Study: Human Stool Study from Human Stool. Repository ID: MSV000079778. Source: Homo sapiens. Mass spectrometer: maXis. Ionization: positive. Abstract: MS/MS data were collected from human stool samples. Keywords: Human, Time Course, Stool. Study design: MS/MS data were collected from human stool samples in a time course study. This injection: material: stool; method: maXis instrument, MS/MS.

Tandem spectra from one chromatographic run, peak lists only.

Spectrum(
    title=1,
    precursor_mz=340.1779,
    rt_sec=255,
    mass=[100.9888, 111.0417, 120.0480, 133.0889, 145.0167, 161.0632, 163.0263, 173.0762, 177.0396, 177.1082, 183.0734, 189.0416, 196.0969, 207.0562, 209.0631, 222.0988, 233.0695, 234.0740, 235.0656, 237.0582, 240.1184, 243.1178, 251.0803, 252.0800, 253.0991, 277.1003, 288.1468, 315.6568, 321.1273, 322.1195, 332.1706, 337.1710, 337.6719, 338.1717, 340.1768],
    i=[166, 240, 235, 311, 332, 422, 283, 212, 177, 442, 175, 488, 186, 646, 156, 168, 707, 284, 163, 251, 154, 154, 251, 226, 193, 332, 198, 189, 180, 157, 163, 281, 843, 341, 1000]
)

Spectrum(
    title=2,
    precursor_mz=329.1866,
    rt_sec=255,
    mass=[118.0497, 120.0834, 124.0116, 131.0742, 133.0846, 134.0875, 160.0304, 161.0063, 164.0691, 177.1133, 180.0821, 189.0816, 190.1324, 191.0703, 200.0987, 211.0965, 220.0744, 221.1330, 227.0706, 234.0365, 249.0423, 251.1107, 253.1008, 261.1268, 271.1048, 275.1157, 278.0943, 285.1547, 286.1591, 298.1067, 303.1430, 316.1090, 318.6712, 327.6805],
    i=[248, 392, 277, 236, 1000, 366, 299, 229, 258, 962, 248, 414, 239, 309, 338, 233, 258, 248, 331, 334, 261, 233, 280, 446, 271, 252, 252, 490, 277, 255, 258, 233, 627, 376]
)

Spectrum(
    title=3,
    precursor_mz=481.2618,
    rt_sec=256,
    mass=[109.0700, 120.0784, 123.0493, 129.1005, 133.1052, 138.0347, 141.1063, 159.0876, 174.0873, 175.1484, 179.1167, 181.1415, 184.1206, 210.0416, 217.1091, 249.0453, 251.1485, 263.0681, 272.1105, 277.1657, 286.1471, 309.6784, 311.2615, 314.0840, 328.1855, 332.0956, 336.6830, 339.6779, 374.1027, 379.0943, 384.2357, 390.1653, 407.3395, 419.7163, 435.1761, 481.2621],
    i=[65, 121, 73, 99, 68, 76, 71, 110, 65, 67, 65, 67, 70, 76, 69, 71, 68, 67, 68, 70, 75, 81, 73, 67, 68, 67, 126, 69, 79, 69, 67, 85, 96, 73, 66, 1000]
)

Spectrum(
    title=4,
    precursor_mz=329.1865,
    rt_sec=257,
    mass=[112.0756, 120.0775, 124.0786, 133.0846, 142.0199, 144.0738, 150.0949, 159.0925, 166.0795, 173.0798, 173.9275, 177.1124, 178.1178, 181.0533, 189.0812, 196.0772, 199.9477, 203.1053, 208.8823, 210.1093, 213.0716, 217.0955, 234.0652, 244.1449, 259.1048, 262.8458, 268.9132, 276.1520, 281.9028, 282.1465, 285.0756, 285.1526, 286.1783, 287.1421, 327.2332, 327.6758],
    i=[236, 332, 243, 1000, 211, 230, 208, 217, 211, 320, 220, 703, 278, 208, 211, 217, 208, 230, 364, 262, 208, 281, 243, 227, 220, 236, 208, 310, 217, 233, 262, 396, 220, 233, 256, 601]
)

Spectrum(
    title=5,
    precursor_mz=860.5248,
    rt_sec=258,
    mass=[256.1154, 284.1366, 285.2065, 320.2009, 336.6914, 358.1018, 434.6870, 438.7355, 439.2446, 439.7536, 441.2388, 469.3042, 485.3022, 505.1456, 519.8458, 523.1549, 525.0616, 544.2500, 558.1567, 577.7346, 598.6951, 599.4249, 602.8071, 606.1302, 686.1991, 699.2573, 714.1905, 716.5829, 782.3968, 784.7783, 821.5062, 852.1690, 856.4509, 857.7428, 857.9753, 860.5246],
    i=[9, 9, 8, 9, 10, 9, 11, 10, 14, 10, 9, 10, 10, 9, 9, 9, 9, 9, 9, 10, 9, 8, 9, 9, 8, 9, 10, 10, 9, 10, 12, 9, 9, 10, 9, 1000]
)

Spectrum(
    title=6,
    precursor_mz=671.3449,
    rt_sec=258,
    mass=[120.9176, 136.0777, 158.0264, 160.0971, 187.1018, 215.1381, 229.1585, 242.0594, 243.1707, 268.1672, 315.1735, 346.9408, 360.1033, 403.9527, 408.1183, 418.6582, 423.0950, 427.2223, 438.7524, 439.2481, 441.1845, 446.6709, 452.0432, 474.1655, 488.1483, 490.2136, 492.7352, 522.7169, 526.7574, 534.8127, 613.0600, 613.3336, 614.3471, 635.3274, 637.2427, 671.3448],
    i=[19, 17, 18, 18, 18, 29, 20, 20, 18, 18, 18, 18, 19, 18, 18, 22, 20, 18, 18, 20, 18, 18, 22, 20, 19, 18, 18, 18, 18, 19, 21, 55, 21, 22, 20, 1000]
)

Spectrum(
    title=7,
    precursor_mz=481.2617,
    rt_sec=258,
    mass=[105.0717, 116.0710, 120.0812, 129.0996, 144.0757, 151.0781, 159.0908, 164.1007, 169.1450, 170.0562, 171.1130, 193.0986, 195.0564, 248.1241, 252.1071, 255.8991, 265.1291, 278.0082, 286.9850, 296.1156, 301.1436, 331.9614, 336.6841, 337.1465, 340.1800, 372.7507, 374.2052, 374.6951, 382.6866, 383.2117, 383.7334, 391.2027, 445.2311, 462.3137, 469.1794, 481.2610],
    i=[63, 60, 163, 121, 73, 67, 109, 68, 69, 62, 74, 67, 65, 75, 64, 74, 67, 69, 62, 80, 83, 70, 74, 77, 118, 62, 64, 66, 61, 71, 73, 80, 68, 62, 70, 1000]
)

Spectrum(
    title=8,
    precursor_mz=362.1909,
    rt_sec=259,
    mass=[98.0614, 117.0697, 120.0786, 124.0752, 143.0859, 143.1034, 144.0902, 145.1006, 150.0906, 157.0992, 175.0783, 176.1055, 177.1144, 185.1329, 193.0592, 196.0824, 197.0887, 199.1461, 200.1226, 202.1230, 207.0546, 209.1261, 233.0666, 234.0748, 242.1519, 251.0761, 261.1588, 262.1651, 284.2020, 287.1794, 337.6770, 359.6848, 360.1843, 362.1908],
    i=[90, 143, 87, 195, 116, 119, 160, 118, 409, 185, 79, 337, 139, 130, 102, 114, 107, 242, 122, 227, 96, 79, 132, 92, 94, 86, 101, 80, 118, 94, 92, 346, 212, 1000]
)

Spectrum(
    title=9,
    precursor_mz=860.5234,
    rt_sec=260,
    mass=[159.1202, 183.0621, 187.1511, 246.0119, 280.1666, 284.2069, 383.2179, 383.7085, 389.1216, 400.2456, 430.2432, 438.7786, 441.2694, 466.2345, 473.2136, 501.2031, 511.2927, 546.6035, 558.4900, 574.1757, 576.1349, 613.0450, 624.1637, 624.2282, 630.7760, 633.1546, 643.9438, 644.3575, 657.2883, 665.0880, 676.2172, 679.2807, 743.4239, 784.3716, 791.3566, 860.5224],
    i=[18, 20, 20, 24, 20, 23, 37, 20, 18, 19, 19, 32, 19, 21, 19, 23, 20, 20, 22, 19, 20, 19, 19, 19, 18, 20, 21, 19, 18, 18, 19, 19, 24, 19, 21, 1000]
)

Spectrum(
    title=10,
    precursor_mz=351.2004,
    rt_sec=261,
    mass=[101.0141, 102.0667, 131.0652, 133.0854, 141.1015, 144.0763, 167.1551, 173.0753, 177.1127, 178.1134, 186.1382, 190.0858, 196.0956, 199.0956, 217.1019, 221.1372, 247.1231, 261.1311, 267.1266, 287.1254, 287.1505, 301.0780, 303.1418, 306.1480, 311.2089, 329.1656, 331.1699, 349.2113],
    i=[153, 516, 351, 1000, 157, 270, 149, 208, 935, 163, 165, 179, 329, 169, 264, 379, 149, 181, 161, 187, 284, 155, 161, 177, 161, 167, 196, 155]
)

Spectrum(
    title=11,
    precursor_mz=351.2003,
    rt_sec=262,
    mass=[106.0663, 113.0204, 131.0640, 133.0869, 134.0853, 144.0734, 147.0880, 166.0959, 168.0561, 177.1138, 178.0807, 179.0218, 181.0586, 201.1074, 202.0870, 209.0748, 218.0650, 218.1030, 221.1336, 233.0675, 237.0812, 255.1048, 286.1203, 289.0462, 305.2170, 331.7493, 347.1650, 349.1704],
    i=[193, 205, 224, 1000, 230, 193, 230, 202, 224, 848, 233, 224, 208, 199, 193, 220, 196, 314, 220, 248, 227, 217, 214, 196, 196, 239, 323, 298]
)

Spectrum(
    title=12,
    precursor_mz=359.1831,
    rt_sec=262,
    mass=[120.0775, 133.0840, 139.0510, 144.0762, 145.0177, 149.0407, 161.0656, 163.0270, 173.0697, 174.0735, 177.1141, 183.0805, 189.0435, 196.0856, 199.1817, 205.0943, 207.0550, 218.0989, 221.1342, 225.0621, 227.1022, 233.0680, 237.0567, 240.1102, 249.1155, 251.0799, 262.1293, 271.1284, 277.0963, 303.1138, 321.1186, 337.1726, 337.6658, 347.1389, 359.1833],
    i=[106, 285, 126, 105, 294, 82, 178, 184, 88, 133, 222, 99, 237, 316, 68, 134, 345, 153, 70, 105, 74, 383, 70, 303, 103, 293, 88, 137, 400, 70, 172, 292, 210, 84, 1000]
)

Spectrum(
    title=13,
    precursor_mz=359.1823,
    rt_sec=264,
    mass=[103.0374, 120.0835, 133.0853, 139.0509, 145.0176, 161.0658, 163.0251, 174.0737, 177.1112, 181.0337, 183.0802, 189.0428, 196.0858, 207.0538, 215.0551, 218.0961, 233.0685, 240.1082, 251.0782, 253.1055, 262.1275, 263.1205, 277.0959, 278.0977, 293.1385, 295.1071, 303.1442, 315.1538, 321.1210, 337.1646, 337.6752, 357.2399, 359.1841],
    i=[77, 138, 136, 107, 124, 135, 119, 125, 92, 98, 80, 184, 249, 167, 74, 171, 330, 133, 252, 67, 124, 62, 233, 64, 115, 93, 73, 104, 142, 318, 71, 68, 1000]
)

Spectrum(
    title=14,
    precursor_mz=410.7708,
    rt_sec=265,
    mass=[103.0178, 123.0418, 130.0657, 133.0662, 144.0255, 152.0543, 161.0668, 174.0768, 189.0430, 196.0860, 207.0525, 209.0621, 215.1389, 218.0988, 229.2113, 233.0685, 260.0815, 262.1275, 267.9036, 273.1052, 277.1239, 285.1015, 306.1447, 328.9420, 332.1657, 356.1079, 359.1750, 374.1362, 375.1374, 381.1938, 381.6954, 382.2094, 383.2172, 392.1500, 393.1587, 401.2166],
    i=[276, 304, 416, 284, 280, 288, 276, 272, 374, 315, 374, 288, 389, 833, 272, 401, 315, 304, 272, 280, 292, 343, 490, 272, 292, 284, 276, 494, 374, 1000, 315, 304, 319, 607, 533, 280]
)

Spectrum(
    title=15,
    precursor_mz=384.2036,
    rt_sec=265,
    mass=[133.0868, 142.0618, 144.0768, 161.0634, 174.0660, 177.1117, 184.1087, 189.0803, 190.0492, 190.1406, 216.1136, 227.0612, 233.0713, 234.0699, 235.1111, 240.1187, 245.0701, 277.0898, 298.1644, 313.2061, 331.6846, 332.1913, 340.6804, 359.6776, 374.2083, 374.7122, 375.2067, 381.6969, 382.1960, 384.2044],
    i=[107, 31, 33, 32, 33, 76, 30, 31, 26, 26, 36, 29, 41, 28, 28, 47, 36, 44, 39, 36, 75, 27, 53, 37, 127, 82, 38, 76, 63, 1000]
)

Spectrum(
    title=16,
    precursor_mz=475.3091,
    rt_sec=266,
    mass=[98.0578, 112.0757, 124.0754, 138.0908, 150.0921, 157.0996, 164.1053, 170.1065, 176.1057, 179.1168, 183.1162, 190.1221, 200.1267, 202.1232, 209.1301, 211.1448, 228.1414, 235.1422, 242.1492, 251.1761, 254.1712, 255.1588, 261.1608, 268.1683, 284.1948, 287.1744, 290.1834, 296.1986, 296.7016, 297.6840, 308.1931, 310.6934, 313.1895, 336.2332, 401.2494, 457.2807],
    i=[125, 110, 101, 110, 282, 261, 116, 200, 338, 114, 132, 106, 205, 305, 199, 613, 102, 211, 309, 154, 514, 1000, 329, 591, 111, 340, 110, 349, 155, 107, 109, 278, 155, 206, 122, 108]
)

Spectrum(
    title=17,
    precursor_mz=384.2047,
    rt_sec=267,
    mass=[120.0460, 133.0857, 144.0786, 145.0186, 148.0587, 158.0914, 169.0009, 177.1119, 189.0435, 189.0813, 207.0527, 213.1086, 218.0973, 227.0611, 233.0699, 251.0796, 277.0979, 278.0968, 298.1617, 321.1182, 331.6820, 332.1825, 340.6816, 359.6811, 360.1866, 374.2119, 374.7091, 375.2083, 381.1892, 381.6939, 382.2006, 384.2044],
    i=[38, 97, 87, 34, 35, 34, 45, 100, 42, 36, 73, 38, 36, 38, 135, 36, 60, 35, 55, 44, 35, 45, 51, 44, 34, 72, 47, 40, 49, 98, 87, 1000]
)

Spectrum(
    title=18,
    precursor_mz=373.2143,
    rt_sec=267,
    mass=[102.0658, 110.9275, 120.9771, 124.0773, 125.0774, 131.0706, 133.0863, 136.0758, 144.0741, 150.0852, 166.0903, 173.1313, 177.1113, 178.1112, 193.0682, 202.1206, 221.1380, 287.1447, 297.9894, 315.1770, 331.1703, 347.1695, 366.7309],
    i=[165, 93, 93, 98, 91, 142, 1000, 91, 337, 102, 90, 99, 821, 125, 124, 104, 93, 161, 87, 86, 221, 140, 108]
)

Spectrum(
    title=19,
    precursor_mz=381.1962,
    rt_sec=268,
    mass=[100.9902, 133.0860, 145.0179, 152.0622, 166.0874, 174.0746, 177.1107, 183.0779, 189.0441, 189.0819, 196.0863, 207.0540, 209.0487, 218.0981, 227.1096, 233.0701, 240.1115, 251.0826, 259.0861, 259.1432, 262.1242, 271.1245, 277.0942, 295.1023, 297.1075, 321.1223, 331.6852, 337.1730, 347.1739, 359.1816, 359.6913, 365.1477, 374.2100, 374.7053, 381.1949],
    i=[87, 238, 169, 110, 121, 151, 143, 85, 240, 119, 84, 194, 83, 203, 80, 268, 170, 137, 91, 86, 149, 80, 302, 100, 79, 126, 80, 91, 80, 205, 113, 100, 104, 130, 1000]
)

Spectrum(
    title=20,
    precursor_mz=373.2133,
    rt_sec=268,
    mass=[103.0704, 120.9823, 128.0944, 129.1020, 133.0845, 144.0730, 150.0897, 156.0910, 164.1227, 173.0634, 175.1092, 176.1575, 177.1122, 183.1484, 199.1000, 199.1544, 213.0573, 221.1382, 225.0566, 227.8684, 245.0125, 251.1425, 254.1209, 263.1399, 305.1412, 321.1374, 327.0963, 331.1713, 348.1603],
    i=[181, 166, 177, 237, 1000, 319, 289, 157, 192, 172, 153, 179, 481, 172, 211, 194, 198, 302, 194, 164, 164, 157, 155, 235, 177, 196, 155, 220, 190]
)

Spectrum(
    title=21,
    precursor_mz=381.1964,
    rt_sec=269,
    mass=[133.0853, 134.0887, 140.1094, 144.0756, 152.0594, 163.0249, 170.1160, 174.0728, 177.1124, 183.0817, 189.0412, 196.0841, 199.0931, 205.0910, 207.0538, 218.0983, 233.0712, 240.1143, 245.0636, 249.1085, 251.0798, 262.1178, 263.0796, 277.0926, 284.1393, 306.1441, 321.1199, 331.2193, 359.1825, 374.2094, 379.1721, 381.1939],
    i=[517, 159, 174, 375, 215, 234, 158, 317, 334, 199, 362, 318, 143, 309, 482, 415, 516, 168, 134, 193, 567, 144, 135, 352, 177, 194, 240, 181, 306, 299, 163, 1000]
)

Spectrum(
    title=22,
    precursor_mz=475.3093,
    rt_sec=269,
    mass=[98.0589, 117.0682, 124.0751, 138.0916, 144.0930, 145.1017, 150.0919, 157.0989, 164.1069, 170.1072, 171.1156, 176.1060, 183.1147, 200.1309, 202.1223, 209.1275, 211.1463, 212.1484, 213.1339, 228.1384, 235.1431, 242.1519, 254.1734, 255.1593, 261.1589, 268.1671, 287.1760, 290.1884, 296.1978, 296.7020, 299.2057, 310.6933, 311.1953, 313.1891, 339.2134, 346.2097],
    i=[146, 100, 242, 289, 103, 133, 407, 161, 118, 282, 111, 209, 158, 229, 280, 204, 731, 110, 135, 139, 195, 366, 440, 1000, 413, 862, 310, 141, 296, 190, 100, 312, 154, 254, 131, 105]
)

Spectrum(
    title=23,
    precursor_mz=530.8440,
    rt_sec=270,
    mass=[112.0771, 124.0752, 138.0917, 147.1189, 150.0914, 164.1073, 169.1058, 176.1050, 183.1126, 191.1315, 200.1264, 202.1227, 209.1288, 224.1534, 228.1364, 235.1445, 242.1501, 255.1594, 261.1582, 267.1831, 268.1682, 281.1748, 287.1754, 297.6853, 309.2075, 309.7089, 310.2124, 310.6949, 311.1938, 313.1893, 323.7012, 324.2043, 346.2185, 351.7357, 366.2287, 372.2290],
    i=[111, 189, 139, 123, 168, 113, 125, 170, 119, 111, 165, 121, 136, 170, 127, 304, 437, 824, 351, 490, 796, 273, 306, 210, 1000, 476, 118, 517, 178, 156, 374, 246, 162, 217, 117, 109]
)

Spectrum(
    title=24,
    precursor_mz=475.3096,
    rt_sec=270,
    mass=[98.0598, 112.0757, 120.0796, 124.0756, 138.0915, 145.1031, 150.0919, 157.0982, 164.1071, 169.1190, 170.1069, 176.1059, 183.1181, 187.1204, 200.1272, 202.1229, 209.1281, 211.1458, 213.1364, 228.1376, 235.1447, 242.1509, 251.1758, 254.1740, 255.1593, 256.1582, 261.1595, 268.1663, 287.1762, 288.1801, 296.1989, 296.7033, 297.6852, 310.6937, 311.1962, 313.1942],
    i=[259, 248, 121, 276, 297, 141, 293, 218, 153, 123, 199, 530, 148, 121, 211, 231, 167, 956, 313, 224, 307, 521, 141, 483, 941, 118, 488, 1000, 377, 157, 433, 220, 172, 269, 355, 227]
)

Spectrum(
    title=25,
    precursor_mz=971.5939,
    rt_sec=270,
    mass=[161.0619, 173.0844, 236.0999, 259.1017, 271.0657, 288.1582, 357.1711, 426.2206, 438.7421, 459.0990, 477.0007, 494.2720, 494.7812, 495.2785, 503.2883, 513.2592, 521.2247, 525.6588, 540.8010, 549.8223, 550.3187, 569.3044, 589.2198, 592.2297, 609.0165, 613.0652, 613.3163, 620.2868, 682.8970, 687.1996, 740.7388, 838.5764, 841.1628, 920.0734, 932.6431, 971.5948],
    i=[15, 16, 16, 15, 18, 17, 16, 16, 26, 14, 14, 14, 38, 21, 16, 15, 14, 18, 14, 25, 17, 14, 15, 16, 15, 15, 15, 14, 15, 14, 15, 15, 14, 14, 17, 1000]
)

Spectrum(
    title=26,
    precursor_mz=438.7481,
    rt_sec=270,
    mass=[136.0752, 152.1019, 163.0237, 189.0470, 189.0855, 233.0717, 248.1158, 257.1171, 259.1369, 261.1246, 262.1299, 268.1056, 277.0919, 278.0993, 302.2313, 304.1523, 318.1768, 337.1879, 345.1882, 345.6943, 346.6966, 355.1904, 359.1859, 370.1762, 387.2165, 387.7169, 392.6886, 396.2207, 406.2141, 414.1971, 423.3488, 429.1681, 429.7432, 430.2434, 437.2344, 438.7486],
    i=[80, 82, 81, 107, 113, 83, 68, 81, 86, 90, 82, 69, 97, 71, 69, 104, 66, 71, 92, 91, 102, 62, 88, 81, 243, 160, 71, 96, 64, 133, 71, 69, 394, 361, 106, 1000]
)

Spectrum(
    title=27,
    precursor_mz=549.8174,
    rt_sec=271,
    mass=[110.0646, 129.1042, 137.0627, 217.0662, 255.1557, 268.1609, 271.1017, 290.1389, 311.1425, 361.1680, 365.1644, 385.1919, 422.7396, 424.1262, 427.7119, 431.2806, 436.7660, 438.7578, 439.2617, 439.7533, 443.2371, 445.7516, 446.7299, 463.4664, 470.7657, 489.3394, 490.5538, 494.2898, 498.2788, 524.0695, 527.2140, 540.8177, 541.3167, 543.8185, 544.3569, 549.8172],
    i=[36, 51, 61, 34, 33, 32, 31, 34, 34, 39, 31, 32, 33, 36, 31, 36, 31, 32, 43, 33, 33, 35, 34, 34, 32, 35, 34, 32, 44, 34, 34, 89, 64, 33, 34, 1000]
)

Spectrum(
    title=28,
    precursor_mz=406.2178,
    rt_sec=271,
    mass=[133.0841, 142.0417, 144.0828, 145.0186, 166.0888, 177.1102, 178.1162, 196.0852, 221.1384, 233.0649, 237.0567, 251.0762, 259.0876, 277.0940, 303.1472, 305.1409, 341.2330, 347.1688, 350.1587, 381.2002, 403.2093, 403.7076, 404.2084, 406.2164],
    i=[32, 21, 24, 18, 18, 40, 25, 24, 18, 32, 17, 32, 17, 23, 26, 17, 17, 19, 20, 23, 24, 61, 23, 1000]
)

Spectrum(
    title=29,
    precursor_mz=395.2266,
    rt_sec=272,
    mass=[102.0668, 117.0001, 124.0824, 131.0690, 133.0867, 144.0768, 166.0833, 175.0921, 177.1124, 190.0864, 205.0163, 221.1345, 248.8385, 259.1105, 265.1655, 272.1291, 279.0698, 281.1724, 287.1475, 305.1448, 329.1866, 331.1692, 347.1753, 351.1694, 352.1694, 375.1911, 391.1851, 393.2093, 393.3719],
    i=[283, 108, 162, 254, 884, 288, 93, 153, 1000, 282, 110, 191, 98, 209, 108, 612, 97, 93, 103, 111, 102, 127, 151, 305, 178, 119, 139, 171, 94]
)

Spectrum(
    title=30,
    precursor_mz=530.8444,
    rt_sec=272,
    mass=[98.0592, 138.0922, 150.0915, 164.1059, 173.1342, 176.1067, 183.1119, 197.1255, 200.1268, 202.1216, 213.1334, 224.1540, 228.1343, 235.1432, 236.1502, 242.1524, 255.1584, 261.1594, 267.1814, 268.1674, 269.1740, 281.1732, 287.1751, 290.1858, 297.6865, 298.1831, 308.1980, 309.2062, 309.7075, 310.6949, 311.1958, 313.1930, 323.7007, 324.2016, 324.7005, 366.2263],
    i=[164, 100, 170, 152, 92, 253, 98, 137, 129, 162, 110, 194, 127, 315, 95, 397, 875, 252, 290, 451, 99, 225, 200, 105, 213, 100, 112, 1000, 441, 388, 214, 102, 424, 144, 106, 121]
)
